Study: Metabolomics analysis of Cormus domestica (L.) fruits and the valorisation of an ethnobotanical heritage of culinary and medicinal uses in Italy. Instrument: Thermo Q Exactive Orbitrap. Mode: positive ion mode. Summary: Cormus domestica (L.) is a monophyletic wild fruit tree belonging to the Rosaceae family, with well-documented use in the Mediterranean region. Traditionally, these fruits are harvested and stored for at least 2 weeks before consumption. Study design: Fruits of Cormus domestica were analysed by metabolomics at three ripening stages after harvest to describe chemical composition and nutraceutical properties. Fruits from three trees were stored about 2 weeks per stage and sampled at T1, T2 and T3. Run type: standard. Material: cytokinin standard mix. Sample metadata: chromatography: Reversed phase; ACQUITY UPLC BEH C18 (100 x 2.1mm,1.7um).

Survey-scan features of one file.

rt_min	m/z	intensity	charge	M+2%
12.90	165.988	3.1e5	-	-
12.90	413.301	3.1e5	-	-
12.90	906.758	7.0e5	-	-
12.90	832.820	3.4e5	-	-
12.91	187.057	4.5e5	-	-
12.91	332.003	4.5e5	-	-
12.91	146.029	3.2e5	-	-
12.91	172.094	2.7e5	-	-
12.91	143.036	7.5e5	-	-
12.91	120.019	5.3e5	-	-
12.91	217.047	5.0e5	-	-
12.91	167.067	4.8e5	-	-
12.91	123.055	4.8e5	-	-
12.91	165.088	4.3e5	-	-
12.91	144.138	3.5e5	-	-
12.91	132.102	3.0e5	-	-
12.92	141.091	3.2e5	-	-
12.92	257.136	2.9e5	-	-
12.92	139.073	7.9e5	-	-
12.92	74.068	3.1e5	-	-
12.93	162.991	1.4e6	-	-
12.93	297.167	4.0e5	-	-
12.93	205.086	3.8e5	-	-
12.93	338.341	3.5e5	-	-
12.93	569.431	3.5e5	-	-
12.93	104.107	3.2e5	-	-
12.93	448.862	1.1e6	-	-
12.93	147.050	5.9e5	-	-
12.93	457.349	4.8e5	-	-
12.93	311.256	4.5e5	-	-
12.93	193.131	3.7e5	-	-
12.93	302.860	3.7e5	-	-
12.93	101.060	3.4e5	-	-
12.94	225.109	1.7e6	-	-
12.94	395.303	4.4e5	-	-
12.94	265.179	4.1e5	-	-
12.94	452.858	3.9e5	-	-
12.95	261.131	1.2e6	-	-
12.95	171.074	4.3e5	-	-
12.95	123.050	4.0e5	-	-
